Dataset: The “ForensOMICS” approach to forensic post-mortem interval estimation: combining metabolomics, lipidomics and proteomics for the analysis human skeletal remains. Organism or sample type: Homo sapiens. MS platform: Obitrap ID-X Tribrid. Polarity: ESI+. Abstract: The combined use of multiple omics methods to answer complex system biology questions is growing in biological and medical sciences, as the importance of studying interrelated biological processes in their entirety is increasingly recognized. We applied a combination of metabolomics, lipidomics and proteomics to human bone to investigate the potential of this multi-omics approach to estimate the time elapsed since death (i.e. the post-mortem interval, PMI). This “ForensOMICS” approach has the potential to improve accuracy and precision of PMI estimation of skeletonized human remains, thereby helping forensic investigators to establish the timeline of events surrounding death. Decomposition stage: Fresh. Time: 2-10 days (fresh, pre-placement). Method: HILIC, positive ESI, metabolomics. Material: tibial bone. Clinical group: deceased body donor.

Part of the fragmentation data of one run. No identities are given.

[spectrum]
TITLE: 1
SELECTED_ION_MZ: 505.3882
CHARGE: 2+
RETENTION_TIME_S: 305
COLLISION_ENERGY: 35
133.085 [999]
147.336 [170]
147.356 [237]
147.364 [230]
147.374 [142]
173.462 [295]
177.111 [468]
217.870 [151]
362.221 [535]
422.812 [161]
636.963 [163]
696.365 [154]
719.344 [144]
800.509 [212]

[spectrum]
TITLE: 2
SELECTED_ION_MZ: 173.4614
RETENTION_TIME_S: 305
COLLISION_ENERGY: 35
75.897 [879]
80.883 [809]
88.966 [779]
158.058 [999]
160.812 [878]

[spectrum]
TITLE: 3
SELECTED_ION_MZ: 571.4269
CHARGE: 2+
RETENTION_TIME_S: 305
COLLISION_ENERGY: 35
133.085 [999]
134.088 [179]
147.350 [166]
147.358 [283]
147.368 [206]
173.462 [233]
177.111 [438]
199.957 [162]
200.843 [156]
221.138 [239]
281.315 [141]
353.217 [166]
514.226 [764]
905.689 [169]

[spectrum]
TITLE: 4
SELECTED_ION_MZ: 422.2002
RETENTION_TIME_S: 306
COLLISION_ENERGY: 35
71.931 [52]
116.911 [46]
158.913 [57]
222.754 [52]
299.982 [47]
300.722 [48]
332.373 [44]
422.200 [999]

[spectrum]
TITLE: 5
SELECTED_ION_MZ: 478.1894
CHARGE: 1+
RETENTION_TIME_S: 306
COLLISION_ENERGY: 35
102.917 [12]
124.080 [12]
137.093 [13]
144.079 [14]
261.772 [13]
280.126 [44]
337.146 [32]
361.147 [45]
394.652 [12]
450.197 [13]
478.189 [999]

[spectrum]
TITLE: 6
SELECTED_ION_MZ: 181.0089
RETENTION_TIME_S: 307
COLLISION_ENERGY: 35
55.016 [375]
82.047 [378]
139.878 [423]
181.009 [999]

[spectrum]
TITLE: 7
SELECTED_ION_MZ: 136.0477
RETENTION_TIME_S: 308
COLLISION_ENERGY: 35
97.124 [571]
136.048 [999]

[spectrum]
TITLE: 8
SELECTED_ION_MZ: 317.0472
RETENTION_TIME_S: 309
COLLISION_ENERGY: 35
59.233 [76]
83.410 [83]
96.449 [82]
103.102 [94]
133.519 [86]
139.347 [80]
142.594 [84]
155.260 [80]
173.458 [999]
181.009 [380]
202.424 [80]
268.149 [90]

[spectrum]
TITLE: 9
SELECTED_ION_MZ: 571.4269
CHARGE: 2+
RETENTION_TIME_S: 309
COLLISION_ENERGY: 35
133.085 [999]
173.464 [449]
177.111 [478]
199.626 [203]
221.138 [246]
225.044 [146]
270.453 [163]
270.831 [176]
434.971 [168]
514.224 [538]
563.419 [200]
641.594 [172]
788.104 [181]
949.718 [167]

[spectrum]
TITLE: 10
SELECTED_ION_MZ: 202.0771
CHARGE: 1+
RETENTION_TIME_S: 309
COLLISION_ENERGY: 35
114.054 [46]
118.852 [31]
156.138 [65]
202.077 [999]

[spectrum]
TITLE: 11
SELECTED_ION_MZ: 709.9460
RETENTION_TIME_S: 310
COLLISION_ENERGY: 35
82.941 [163]
87.044 [387]
89.060 [999]
133.086 [832]
177.112 [217]
203.224 [209]
336.828 [170]

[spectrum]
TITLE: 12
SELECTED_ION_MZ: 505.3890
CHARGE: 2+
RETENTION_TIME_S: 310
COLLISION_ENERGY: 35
100.943 [86]
102.067 [91]
112.141 [80]
123.897 [87]
126.158 [83]
133.085 [605]
134.088 [95]
173.458 [999]
177.111 [303]
187.544 [122]
199.124 [236]
207.587 [105]
213.869 [131]
362.222 [196]

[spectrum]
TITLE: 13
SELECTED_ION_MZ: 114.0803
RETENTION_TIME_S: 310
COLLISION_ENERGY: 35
72.044 [455]
86.071 [999]
104.081 [121]

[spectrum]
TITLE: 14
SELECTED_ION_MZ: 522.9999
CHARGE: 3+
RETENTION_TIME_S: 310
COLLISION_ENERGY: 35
133.085 [959]
173.459 [999]
177.112 [436]
221.137 [241]
227.881 [209]
351.811 [233]
434.152 [204]
493.239 [203]
565.131 [237]
616.589 [226]
765.218 [231]
1197.095 [238]
1223.350 [231]
1461.024 [220]

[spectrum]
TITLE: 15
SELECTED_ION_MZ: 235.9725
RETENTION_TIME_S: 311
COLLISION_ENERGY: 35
79.037 [886]
100.983 [710]
109.011 [853]
235.973 [999]

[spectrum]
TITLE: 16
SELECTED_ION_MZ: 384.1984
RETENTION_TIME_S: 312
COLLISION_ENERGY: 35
114.066 [999]
117.090 [46]
175.132 [47]
257.236 [37]

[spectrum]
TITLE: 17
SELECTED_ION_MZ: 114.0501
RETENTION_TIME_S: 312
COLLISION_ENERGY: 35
72.044 [467]
86.071 [999]
104.082 [133]

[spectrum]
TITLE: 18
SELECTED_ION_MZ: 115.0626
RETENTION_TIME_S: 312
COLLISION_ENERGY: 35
70.065 [140]
73.047 [69]
86.071 [64]
87.068 [56]
87.074 [215]
115.063 [999]

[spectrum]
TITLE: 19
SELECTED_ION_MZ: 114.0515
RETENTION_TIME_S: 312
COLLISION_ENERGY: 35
72.044 [216]
86.071 [999]

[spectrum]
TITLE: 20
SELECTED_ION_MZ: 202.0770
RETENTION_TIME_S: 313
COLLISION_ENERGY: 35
82.049 [33]
92.874 [29]
102.091 [29]
126.969 [30]
164.989 [29]
169.937 [31]
179.173 [30]
202.077 [999]

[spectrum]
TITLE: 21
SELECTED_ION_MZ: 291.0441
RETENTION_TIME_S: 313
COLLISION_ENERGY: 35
136.081 [94]
195.996 [999]
227.287 [96]
291.044 [410]

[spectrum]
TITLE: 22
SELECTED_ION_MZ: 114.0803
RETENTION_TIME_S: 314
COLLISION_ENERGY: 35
72.044 [370]
86.071 [999]
104.081 [78]

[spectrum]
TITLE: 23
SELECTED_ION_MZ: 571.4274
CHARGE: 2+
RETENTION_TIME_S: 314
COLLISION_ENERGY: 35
133.085 [999]
173.457 [462]
177.111 [668]
186.893 [178]
198.324 [163]
201.619 [163]
221.137 [272]
279.533 [166]
285.286 [171]
317.590 [165]
427.695 [195]
428.762 [355]
451.574 [174]
716.568 [196]

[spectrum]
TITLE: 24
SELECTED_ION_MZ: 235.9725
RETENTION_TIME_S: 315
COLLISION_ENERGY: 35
83.074 [465]
83.900 [418]
102.091 [813]
103.094 [473]
160.132 [775]
161.136 [999]

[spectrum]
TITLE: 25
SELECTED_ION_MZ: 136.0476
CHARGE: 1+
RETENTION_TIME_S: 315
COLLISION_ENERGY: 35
58.052 [61]
73.973 [51]
87.893 [49]
87.897 [58]
109.010 [83]
118.039 [144]
136.050 [999]

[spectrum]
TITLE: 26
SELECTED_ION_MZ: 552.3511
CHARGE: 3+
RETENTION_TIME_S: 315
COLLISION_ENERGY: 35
148.192 [148]
170.271 [149]
173.454 [214]
173.464 [999]
174.380 [145]
177.111 [400]
199.124 [229]
279.680 [204]
293.240 [164]
535.457 [540]
687.160 [197]
934.675 [190]
1136.766 [224]
1255.196 [190]

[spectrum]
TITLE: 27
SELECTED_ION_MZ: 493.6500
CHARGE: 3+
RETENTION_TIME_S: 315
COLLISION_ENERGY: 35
133.085 [999]
133.956 [222]
147.336 [256]
147.347 [324]
147.357 [503]
147.364 [323]
147.384 [257]
173.461 [491]
199.627 [237]
208.521 [287]
263.425 [240]
318.792 [276]
970.238 [344]
1181.766 [280]

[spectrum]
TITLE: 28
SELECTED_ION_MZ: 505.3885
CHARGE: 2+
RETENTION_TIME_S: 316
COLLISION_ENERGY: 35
133.085 [999]
154.221 [146]
173.455 [594]
173.466 [574]
177.111 [428]
199.124 [247]
221.137 [249]
310.059 [128]
355.069 [142]
362.221 [357]
440.457 [145]
441.696 [161]
641.328 [171]
1006.004 [169]

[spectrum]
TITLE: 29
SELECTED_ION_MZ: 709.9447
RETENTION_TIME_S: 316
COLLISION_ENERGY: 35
87.044 [261]
89.060 [999]
104.932 [161]
108.943 [173]
129.975 [175]
133.086 [636]
177.113 [498]
221.139 [272]
259.020 [177]
396.137 [165]
474.073 [156]
524.508 [184]
664.458 [237]

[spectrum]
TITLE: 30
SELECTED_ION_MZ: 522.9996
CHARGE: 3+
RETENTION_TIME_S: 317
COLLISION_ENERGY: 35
133.085 [999]
147.343 [415]
147.353 [459]
147.363 [481]
147.371 [314]
173.460 [488]
177.111 [517]
224.559 [268]
282.942 [324]
291.332 [282]
379.993 [266]
677.589 [267]
693.536 [280]
1376.444 [317]
